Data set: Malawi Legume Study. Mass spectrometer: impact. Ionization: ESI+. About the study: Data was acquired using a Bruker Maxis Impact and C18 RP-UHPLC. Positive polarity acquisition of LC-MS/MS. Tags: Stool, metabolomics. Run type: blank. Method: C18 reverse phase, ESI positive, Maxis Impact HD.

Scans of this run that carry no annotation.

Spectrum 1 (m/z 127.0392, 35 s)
82.065; 50,
84.960; 353,
102.969; 103,
109.027; 50,
109.048; 60,
116.003; 72,
120.982; 58,
127.039; 999

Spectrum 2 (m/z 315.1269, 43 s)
105.034; 127,
149.060; 999,
150.063; 283,
175.029; 83,
177.155; 102,
194.009; 60,
199.987; 83,
218.928; 64,
231.024; 76,
255.036; 70,
260.039; 83,
263.915; 83,
276.932; 86,
277.025; 92

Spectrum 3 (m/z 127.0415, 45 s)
84.946; 38,
84.959; 217,
93.027; 74,
120.984; 69,
127.040; 999

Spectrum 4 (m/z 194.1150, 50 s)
121.049; 70,
121.100; 61,
133.085; 67,
135.020; 64,
135.044; 224,
142.976; 67,
161.037; 124,
167.065; 94,
169.974; 94,
171.036; 109,
184.120; 103,
188.012; 67,
188.997; 73,
194.116; 999

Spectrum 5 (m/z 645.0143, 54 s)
309.239; 254,
342.937; 184,
375.387; 193,
392.099; 184,
394.873; 202,
415.860; 219,
418.842; 342,
423.805; 175,
456.343; 210,
473.997; 210,
495.046; 202,
526.798; 202,
535.196; 193,
645.020; 999

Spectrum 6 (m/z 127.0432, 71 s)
84.960; 999,
102.969; 606,
109.025; 452

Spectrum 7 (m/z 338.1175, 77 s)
95.086; 666,
158.997; 538,
174.999; 487,
199.975; 436,
226.953; 717,
234.934; 461,
245.754; 999,
257.081; 948,
272.839; 820,
304.064; 564,
307.317; 461,
309.025; 615,
310.372; 436,
336.130; 461

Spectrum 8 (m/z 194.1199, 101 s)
100.992; 71,
133.049; 74,
135.043; 244,
136.046; 60,
142.980; 52,
146.975; 63,
162.001; 85,
166.072; 66,
172.975; 99,
194.119; 999

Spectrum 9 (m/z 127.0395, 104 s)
82.037; 33,
84.024; 53,
84.960; 470,
97.988; 26,
99.020; 61,
101.995; 60,
102.972; 134,
121.035; 56,
127.039; 999

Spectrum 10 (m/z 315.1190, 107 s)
79.056; 71,
149.060; 999,
150.060; 133,
163.020; 76,
197.022; 76,
198.969; 57,
236.881; 57,
238.982; 57,
243.032; 65,
266.917; 103,
272.885; 68,
280.828; 71,
287.035; 71,
287.088; 90

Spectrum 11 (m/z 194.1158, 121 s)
135.045; 258,
143.045; 54,
165.023; 78,
169.980; 75,
175.092; 51,
176.115; 72,
176.981; 93,
180.079; 108,
191.024; 78,
194.118; 999

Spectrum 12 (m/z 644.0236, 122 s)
266.198; 348,
293.913; 409,
308.964; 500,
336.020; 999,
358.025; 409,
374.984; 469,
466.811; 606,
482.254; 500,
554.316; 424,
559.984; 424,
561.533; 409,
561.754; 469,
566.880; 560,
581.898; 363

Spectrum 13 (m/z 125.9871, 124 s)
84.047; 190,
84.960; 999,
104.023; 301,
111.995; 267,
125.985; 138

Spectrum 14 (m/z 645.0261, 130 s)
213.000; 283,
227.954; 283,
231.862; 283,
250.892; 310,
324.809; 283,
411.981; 310,
450.906; 310,
485.202; 324,
488.051; 310,
494.445; 324,
543.200; 500,
576.057; 310,
601.699; 364,
645.018; 999

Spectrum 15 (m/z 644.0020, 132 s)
318.887; 833,
321.215; 638,
336.953; 638,
337.113; 805,
382.023; 833,
402.496; 833,
420.775; 916,
473.967; 722,
481.850; 860,
503.927; 722,
521.857; 999,
529.860; 749,
538.436; 777,
640.991; 833

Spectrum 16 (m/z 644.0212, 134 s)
185.016; 74,
292.814; 52,
378.822; 52,
419.256; 59,
441.707; 61,
450.817; 61,
473.977; 89,
483.006; 61,
525.834; 65,
544.958; 61,
576.552; 111,
602.022; 74,
640.995; 61,
644.013; 999

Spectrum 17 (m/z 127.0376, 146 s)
82.065; 66,
84.959; 475,
97.026; 41,
102.970; 169,
116.972; 56,
127.039; 999

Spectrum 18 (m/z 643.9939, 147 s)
169.081; 674,
172.132; 799,
192.997; 799,
337.117; 999,
350.936; 649,
401.404; 624,
435.011; 649,
529.924; 799,
532.400; 999,
540.864; 699,
543.890; 674,
564.829; 799,
608.218; 674,
641.011; 774

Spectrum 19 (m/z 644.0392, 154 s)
244.970; 832,
334.874; 999,
374.833; 805,
383.888; 832,
430.876; 832,
434.918; 721,
476.735; 749,
483.023; 916,
503.357; 860,
528.840; 888,
543.809; 916,
588.150; 943,
602.028; 999,
641.001; 860

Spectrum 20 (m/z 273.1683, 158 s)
84.958; 91,
120.082; 70,
143.993; 67,
217.202; 97,
221.035; 73,
226.969; 76,
228.010; 79,
230.032; 76,
240.987; 183,
245.031; 70,
248.998; 67,
251.152; 85,
260.960; 104,
273.168; 999

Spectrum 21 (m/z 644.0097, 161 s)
246.944; 67,
429.968; 83,
437.941; 64,
470.348; 67,
471.538; 75,
479.827; 67,
495.855; 92,
517.216; 64,
528.489; 111,
533.733; 75,
534.053; 83,
565.979; 70,
574.076; 95,
644.009; 999

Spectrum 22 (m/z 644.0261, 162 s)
123.829; 679,
304.045; 639,
337.046; 579,
382.909; 639,
385.942; 539,
418.908; 500,
430.526; 519,
470.729; 599,
540.837; 519,
547.250; 999,
581.440; 659,
600.986; 539,
602.015; 839,
636.333; 599

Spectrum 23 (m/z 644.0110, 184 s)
194.067; 92,
281.107; 105,
334.876; 108,
347.957; 82,
365.136; 108,
386.965; 79,
397.156; 85,
405.968; 102,
417.232; 115,
473.446; 82,
513.895; 118,
556.899; 131,
636.330; 85,
644.010; 999

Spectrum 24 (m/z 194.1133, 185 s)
130.059; 283,
134.970; 477,
135.044; 999,
147.998; 343,
152.959; 611,
154.969; 268,
169.971; 283,
170.002; 358,
171.960; 298,
190.941; 373

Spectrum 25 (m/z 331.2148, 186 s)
136.930; 190,
149.060; 999,
186.900; 190,
239.027; 248,
245.961; 241,
246.948; 241,
254.744; 204,
259.010; 219,
280.993; 248,
307.215; 321,
307.966; 270,
318.395; 248,
329.161; 343,
329.196; 248

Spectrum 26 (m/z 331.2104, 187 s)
149.059; 484,
190.040; 66,
203.002; 66,
212.050; 71,
233.979; 81,
243.117; 109,
256.999; 66,
265.994; 94,
268.976; 68,
298.788; 96,
324.881; 74,
329.153; 140,
329.197; 254,
331.210; 999

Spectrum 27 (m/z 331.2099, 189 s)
131.068; 18,
139.075; 16,
149.059; 82,
216.228; 20,
246.967; 15,
260.064; 22,
287.153; 16,
294.923; 22,
296.994; 16,
312.082; 16,
312.144; 26,
312.828; 28,
329.195; 142,
331.209; 999

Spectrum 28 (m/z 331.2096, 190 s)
148.989; 21,
149.059; 74,
184.057; 21,
188.080; 16,
207.122; 15,
219.120; 22,
268.025; 17,
269.973; 20,
275.076; 19,
282.952; 16,
291.081; 15,
307.030; 19,
329.197; 108,
331.210; 999

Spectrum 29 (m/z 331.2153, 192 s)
86.096; 406,
149.059; 965,
192.884; 423,
237.950; 440,
244.951; 474,
263.055; 474,
266.912; 525,
271.042; 762,
271.114; 474,
274.946; 491,
305.957; 491,
317.926; 508,
329.142; 440,
329.196; 999

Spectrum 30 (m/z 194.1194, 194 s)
107.047; 55,
116.999; 75,
133.085; 85,
135.042; 136,
136.049; 95,
142.976; 89,
154.019; 82,
161.030; 99,
166.034; 106,
194.120; 999

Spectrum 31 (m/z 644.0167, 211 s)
247.944; 67,
335.967; 76,
337.220; 76,
342.887; 74,
368.881; 80,
381.019; 89,
493.716; 72,
500.058; 72,
548.959; 145,
557.994; 87,
564.957; 74,
569.736; 69,
641.008; 106,
644.008; 999

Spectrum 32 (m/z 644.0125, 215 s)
191.021; 121,
212.963; 69,
335.840; 71,
348.176; 73,
392.885; 66,
479.693; 69,
523.319; 123,
523.465; 73,
554.561; 69,
556.234; 78,
565.715; 78,
583.432; 66,
589.281; 66,
644.010; 999

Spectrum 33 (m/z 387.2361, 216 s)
231.102; 126,
237.098; 76,
253.979; 84,
268.014; 90,
285.069; 84,
296.081; 104,
299.944; 76,
312.291; 92,
344.300; 78,
355.987; 81,
362.993; 90,
364.860; 78,
385.180; 95,
387.233; 999

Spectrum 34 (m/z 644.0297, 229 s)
215.067; 702,
274.862; 810,
315.088; 945,
411.011; 783,
435.179; 810,
461.047; 756,
461.810; 783,
492.521; 729,
492.978; 729,
510.765; 999,
580.045; 810,
580.793; 837,
590.645; 972,
625.166; 945

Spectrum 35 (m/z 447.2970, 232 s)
142.024; 92,
199.078; 67,
226.939; 76,
236.008; 76,
236.916; 72,
245.937; 72,
251.184; 83,
359.065; 69,
370.457; 103,
387.029; 72,
396.935; 92,
398.914; 74,
429.672; 72,
447.292; 999

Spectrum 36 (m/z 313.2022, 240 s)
86.062; 216,
149.060; 999,
195.980; 224,
247.169; 224,
248.123; 408,
250.943; 216,
260.102; 336,
277.022; 288,
285.968; 320,
290.877; 216,
292.154; 240,
304.127; 272,
311.262; 216,
311.296; 288

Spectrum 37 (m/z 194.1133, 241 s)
99.986; 400,
116.988; 460,
135.042; 999,
149.013; 360,
177.013; 520,
177.087; 659

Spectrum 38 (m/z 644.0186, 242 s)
237.030; 74,
288.987; 92,
337.945; 76,
393.483; 103,
406.839; 79,
535.539; 83,
536.452; 83,
540.940; 72,
542.839; 81,
565.002; 79,
578.431; 72,
582.024; 81,
599.958; 81,
644.013; 999

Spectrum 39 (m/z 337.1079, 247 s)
191.062; 25,
196.106; 27,
215.118; 25,
224.921; 22,
225.147; 34,
229.218; 26,
232.753; 38,
256.990; 23,
276.119; 24,
276.885; 24,
313.205; 33,
329.185; 31,
330.886; 26,
337.104; 999

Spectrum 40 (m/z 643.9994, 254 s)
89.060; 645,
124.085; 999,
203.149; 451,
215.138; 597,
285.030; 580,
370.410; 645,
386.181; 564,
388.024; 484,
390.929; 484,
405.026; 451,
466.323; 597,
515.285; 467,
534.987; 516,
545.420; 516

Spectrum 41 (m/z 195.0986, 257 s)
110.973; 182,
129.062; 166,
135.046; 999,
143.979; 174,
149.938; 127,
151.077; 135,
152.974; 198,
195.101; 317

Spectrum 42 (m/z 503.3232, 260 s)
97.029; 95,
139.017; 92,
195.026; 73,
207.074; 78,
275.939; 84,
315.062; 73,
322.916; 73,
376.066; 103,
399.366; 112,
428.917; 78,
437.155; 73,
454.051; 100,
463.828; 73,
503.320; 999

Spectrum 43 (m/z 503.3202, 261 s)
133.087; 101,
136.008; 113,
231.054; 95,
284.109; 86,
314.083; 101,
401.398; 140,
421.493; 86,
440.477; 101,
451.923; 104,
460.390; 89,
475.027; 155,
492.976; 86,
494.042; 128,
503.323; 999

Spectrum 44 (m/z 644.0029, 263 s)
283.025; 74,
302.980; 80,
331.203; 85,
374.019; 101,
406.902; 80,
407.865; 87,
408.929; 125,
418.415; 74,
493.309; 85,
496.684; 90,
518.574; 85,
531.536; 74,
601.927; 106,
644.009; 999

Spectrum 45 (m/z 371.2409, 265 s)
113.949; 88,
161.044; 114,
195.018; 84,
195.139; 84,
240.065; 91,
255.933; 97,
257.106; 91,
310.245; 91,
337.229; 97,
338.901; 94,
360.011; 114,
366.040; 104,
369.354; 136,
371.239; 999

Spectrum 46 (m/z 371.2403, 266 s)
94.077; 68,
136.924; 85,
231.012; 73,
272.846; 73,
284.987; 124,
311.044; 80,
318.769; 102,
322.905; 78,
324.904; 73,
339.006; 154,
350.014; 80,
360.003; 80,
369.343; 117,
371.244; 999

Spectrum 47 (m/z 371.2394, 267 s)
81.071; 100,
149.062; 87,
193.124; 94,
229.922; 144,
242.925; 115,
273.942; 103,
299.999; 122,
338.709; 87,
348.013; 181,
348.711; 106,
350.001; 175,
352.023; 87,
352.975; 97,
371.241; 999

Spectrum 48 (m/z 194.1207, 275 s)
107.049; 64,
117.005; 91,
117.947; 94,
135.043; 135,
136.052; 71,
136.932; 54,
140.987; 118,
148.006; 77,
166.134; 104,
170.944; 84,
170.971; 101,
178.058; 54,
188.950; 61,
194.117; 999

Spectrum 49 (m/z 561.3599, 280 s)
118.094; 59,
303.963; 59,
369.942; 56,
383.747; 70,
446.411; 59,
449.013; 61,
457.838; 59,
476.993; 59,
483.068; 56,
504.797; 56,
535.475; 103,
559.301; 70,
559.348; 61,
561.362; 999

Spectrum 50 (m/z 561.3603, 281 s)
98.977; 108,
205.085; 102,
242.987; 108,
286.149; 89,
286.936; 111,
318.982; 105,
368.098; 92,
416.156; 92,
446.989; 99,
459.804; 105,
519.025; 108,
530.378; 95,
558.446; 108,
561.360; 999

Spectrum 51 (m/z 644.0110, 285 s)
99.988; 103,
124.083; 83,
164.098; 70,
414.998; 129,
437.008; 119,
506.073; 101,
514.747; 80,
547.182; 145,
559.208; 95,
576.505; 77,
586.785; 77,
612.967; 77,
642.334; 90,
644.011; 999

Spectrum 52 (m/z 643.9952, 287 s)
115.076; 690,
120.065; 833,
254.923; 619,
262.123; 809,
320.381; 999,
436.813; 761,
547.406; 690,
552.010; 619,
553.906; 761,
574.989; 904,
581.753; 619,
587.516; 785,
605.450; 690,
642.185; 880

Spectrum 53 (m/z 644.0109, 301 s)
136.920; 75,
209.931; 91,
239.171; 69,
336.160; 69,
415.294; 77,
444.022; 104,
466.005; 69,
471.934; 69,
481.020; 75,
507.611; 91,
526.557; 96,
596.973; 72,
609.961; 85,
644.008; 999

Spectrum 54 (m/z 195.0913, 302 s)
95.048; 452,
107.047; 66,
123.083; 61,
127.073; 58,
135.041; 127,
136.085; 107,
136.966; 56,
154.945; 145,
167.070; 999,
168.077; 51,
172.950; 66,
172.970; 66,
173.107; 81,
193.093; 53

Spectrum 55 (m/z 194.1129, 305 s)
83.069; 164,
115.010; 81,
118.989; 68,
123.084; 68,
135.043; 133,
152.947; 71,
153.982; 87,
159.011; 109,
167.068; 226,
168.998; 87,
178.111; 118,
183.040; 81,
185.103; 90,
194.117; 999

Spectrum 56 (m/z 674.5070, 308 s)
117.091; 802,
229.117; 639,
238.061; 426,
291.217; 459,
299.141; 426,
346.869; 426,
446.926; 426,
471.831; 442,
489.816; 540,
527.025; 442,
571.084; 590,
617.084; 590,
657.492; 999,
674.512; 770

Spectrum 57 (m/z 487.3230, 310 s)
93.054; 92,
156.047; 89,
189.006; 119,
214.981; 82,
223.034; 99,
299.138; 105,
313.275; 270,
327.984; 105,
380.223; 132,
448.981; 148,
465.011; 92,
466.256; 92,
484.970; 96,
487.324; 999

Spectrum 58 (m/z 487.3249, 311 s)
162.114; 90,
215.025; 158,
231.076; 82,
273.042; 66,
305.016; 66,
313.266; 94,
352.049; 87,
408.463; 71,
426.193; 104,
434.993; 85,
438.075; 71,
441.525; 85,
470.484; 87,
487.325; 999

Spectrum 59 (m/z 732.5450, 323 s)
175.138; 482,
211.023; 568,
261.004; 465,
266.875; 431,
365.184; 465,
462.018; 999,
523.026; 655,
543.683; 586,
581.082; 534,
623.058; 534,
679.309; 655,
691.032; 551,
720.993; 551,
732.540; 689

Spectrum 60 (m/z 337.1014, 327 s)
85.027; 624,
140.002; 500,
140.996; 575,
141.157; 575,
184.028; 500,
204.892; 874,
223.040; 999,
229.894; 650,
236.993; 699,
243.167; 874,
258.002; 550,
266.857; 699,
270.139; 524,
279.161; 624

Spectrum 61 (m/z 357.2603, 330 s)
90.977; 67,
112.996; 88,
119.930; 98,
152.934; 52,
288.915; 121,
309.230; 72,
312.198; 65,
326.106; 62,
329.779; 75,
333.950; 59,
338.248; 54,
343.089; 88,
353.197; 75,
357.259; 999

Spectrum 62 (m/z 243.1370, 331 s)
113.963; 59,
115.959; 50,
179.045; 57,
186.108; 79,
197.998; 46,
200.035; 37,
201.043; 46,
203.985; 50,
219.180; 81,
225.184; 53,
234.123; 68,
243.136; 999

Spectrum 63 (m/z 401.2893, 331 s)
136.122; 84,
154.023; 91,
221.973; 81,
234.079; 88,
248.882; 84,
268.040; 107,
268.233; 84,
277.163; 84,
316.929; 88,
328.223; 97,
347.142; 117,
358.233; 123,
368.250; 88,
401.292; 999

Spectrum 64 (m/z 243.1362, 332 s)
81.072; 126,
84.960; 61,
115.977; 61,
124.957; 101,
133.107; 92,
145.100; 77,
177.006; 117,
199.077; 74,
200.043; 65,
215.025; 52,
219.013; 98,
220.056; 83,
225.077; 83,
243.137; 999

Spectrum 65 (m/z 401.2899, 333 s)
113.962; 61,
198.969; 88,
210.022; 81,
262.997; 72,
275.081; 61,
314.886; 64,
315.072; 57,
321.148; 61,
355.012; 57,
359.256; 59,
377.012; 101,
399.196; 70,
399.249; 57,
401.286; 999

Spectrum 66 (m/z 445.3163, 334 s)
183.847; 70,
231.087; 70,
302.177; 80,
316.716; 68,
331.073; 87,
359.430; 97,
364.046; 75,
397.013; 73,
407.054; 73,
411.981; 80,
413.020; 80,
437.177; 109,
443.259; 80,
445.312; 999

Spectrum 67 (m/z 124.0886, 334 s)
97.028; 118,
124.087; 999

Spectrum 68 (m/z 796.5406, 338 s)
95.084; 135,
198.099; 187,
226.947; 151,
366.150; 177,
416.819; 135,
449.121; 172,
596.350; 146,
597.012; 166,
612.205; 151,
679.005; 146,
700.009; 156,
756.984; 203,
784.179; 161,
796.552; 999

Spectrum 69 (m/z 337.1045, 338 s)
84.957; 41,
163.140; 44,
192.007; 36,
192.889; 33,
209.079; 30,
226.105; 54,
244.035; 30,
270.901; 58,
280.096; 35,
283.118; 55,
331.214; 30,
335.213; 60,
335.241; 47,
337.108; 999

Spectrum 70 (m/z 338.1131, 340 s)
88.023; 699,
125.032; 449,
142.060; 574,
152.112; 799,
181.097; 999,
199.069; 449,
206.964; 599,
226.939; 574,
232.121; 500,
257.959; 599,
285.942; 649,
299.989; 799,
313.214; 574,
329.185; 524

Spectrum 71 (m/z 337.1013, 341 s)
127.040; 749,
177.987; 749,
195.032; 718,
195.122; 531,
228.974; 562,
251.914; 905,
270.092; 749,
280.900; 687,
296.025; 999,
297.124; 687,
307.078; 749,
326.754; 843,
331.223; 749,
333.960; 655

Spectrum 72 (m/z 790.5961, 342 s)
99.082; 284,
184.072; 999,
206.094; 284,
209.007; 382,
239.836; 444,
301.045; 419,
386.091; 321,
431.697; 308,
465.362; 321,
535.000; 296,
550.007; 296,
621.451; 308,
735.537; 407,
748.901; 296

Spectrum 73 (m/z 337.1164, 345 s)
124.990; 680,
131.059; 744,
133.083; 510,
140.964; 553,
184.877; 617,
201.014; 595,
216.015; 638,
236.035; 659,
266.924; 510,
266.961; 680,
279.157; 574,
318.140; 957,
327.911; 595,
335.221; 999

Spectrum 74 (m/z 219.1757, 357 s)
78.014; 102,
134.016; 73,
135.107; 67,
136.089; 64,
162.138; 54,
163.117; 57,
176.975; 92,
195.034; 64,
196.994; 99,
212.917; 83,
215.016; 121,
219.172; 999

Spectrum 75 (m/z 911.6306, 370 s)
136.921; 75,
155.011; 75,
220.952; 80,
318.082; 78,
443.226; 66,
516.041; 71,
568.823; 71,
696.122; 71,
797.112; 80,
835.661; 66,
846.744; 82,
907.673; 63,
909.556; 73,
911.637; 999

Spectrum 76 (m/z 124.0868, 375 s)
123.044; 44,
123.065; 63,
123.089; 130,
123.114; 39,
124.041; 258,
124.086; 999

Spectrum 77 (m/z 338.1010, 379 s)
87.007; 743,
117.073; 604,
131.001; 511,
144.004; 836,
216.911; 999,
217.957; 558,
226.948; 650,
235.971; 441,
255.019; 581,
290.975; 418,
296.137; 581,
319.185; 581,
321.217; 465,
335.011; 558

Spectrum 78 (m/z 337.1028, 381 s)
195.034; 87,
196.907; 59,
216.017; 54,
233.200; 77,
253.084; 54,
259.139; 51,
265.886; 59,
292.116; 54,
320.184; 62,
335.122; 74,
335.227; 41,
337.103; 999

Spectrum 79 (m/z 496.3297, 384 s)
117.092; 163,
157.086; 110,
176.984; 86,
184.064; 90,
199.941; 93,
273.133; 100,
282.786; 86,
294.108; 80,
313.275; 445,
321.276; 86,
381.174; 80,
493.277; 113,
493.311; 123,
496.332; 999

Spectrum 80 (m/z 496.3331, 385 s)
83.087; 69,
104.105; 85,
157.104; 127,
174.098; 78,
298.906; 69,
311.266; 87,
313.264; 72,
351.006; 75,
387.941; 78,
401.064; 81,
453.692; 91,
464.107; 75,
494.350; 91,
496.339; 999

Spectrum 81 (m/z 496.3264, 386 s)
85.100; 99,
86.095; 56,
88.042; 62,
117.086; 58,
203.040; 62,
247.062; 70,
313.286; 101,
340.330; 62,
393.241; 74,
449.517; 68,
452.961; 97,
476.291; 76,
494.360; 130,
496.333; 999

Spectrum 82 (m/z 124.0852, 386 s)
83.061; 22,
84.045; 29,
84.960; 47,
105.044; 35,
124.087; 999

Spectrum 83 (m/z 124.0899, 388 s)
83.061; 49,
124.087; 999

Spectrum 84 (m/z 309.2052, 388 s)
95.085; 82,
118.923; 85,
123.119; 95,
135.121; 78,
173.188; 72,
192.942; 108,
199.196; 65,
229.869; 88,
254.069; 78,
285.155; 72,
294.215; 98,
303.197; 65,
307.121; 69,
309.202; 999

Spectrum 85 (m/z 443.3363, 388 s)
109.077; 56,
139.110; 79,
142.032; 65,
233.794; 67,
242.083; 73,
243.939; 84,
252.008; 56,
367.053; 73,
377.308; 56,
399.229; 73,
407.006; 67,
414.808; 104,
419.266; 67,
443.338; 999

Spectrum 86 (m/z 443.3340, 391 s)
86.097; 59,
118.031; 75,
198.107; 65,
272.922; 85,
278.221; 85,
285.221; 85,
324.367; 91,
325.198; 75,
351.261; 59,
357.039; 98,
381.193; 85,
415.046; 59,
435.980; 75,
443.333; 999

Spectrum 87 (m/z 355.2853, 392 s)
75.029; 57,
96.017; 57,
99.044; 87,
146.110; 51,
158.963; 75,
192.929; 51,
205.154; 96,
233.088; 90,
243.141; 66,
331.211; 75,
331.307; 390,
337.180; 102,
341.674; 75,
355.280; 999

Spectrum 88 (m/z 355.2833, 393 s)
85.048; 47,
90.977; 63,
170.966; 55,
184.073; 44,
212.996; 44,
230.141; 59,
239.140; 46,
241.070; 42,
245.229; 44,
275.119; 49,
288.927; 44,
331.289; 114,
351.864; 49,
355.286; 999

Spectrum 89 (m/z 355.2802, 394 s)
77.003; 40,
184.070; 42,
207.056; 43,
217.928; 40,
252.900; 48,
280.948; 62,
313.283; 43,
331.263; 42,
331.305; 128,
337.026; 48,
339.120; 43,
347.229; 42,
353.269; 58,
355.284; 999

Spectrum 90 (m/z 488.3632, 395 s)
111.854; 117,
115.994; 86,
125.137; 113,
183.152; 113,
196.953; 93,
217.143; 86,
369.361; 89,
370.018; 105,
397.431; 109,
419.187; 89,
425.513; 148,
473.549; 109,
485.327; 156,
488.365; 999

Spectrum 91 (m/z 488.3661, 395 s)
81.074; 80,
250.043; 87,
285.070; 77,
296.929; 91,
299.280; 94,
361.309; 126,
388.702; 91,
409.226; 91,
439.662; 80,
445.272; 157,
458.189; 108,
473.263; 77,
485.318; 91,
488.369; 999
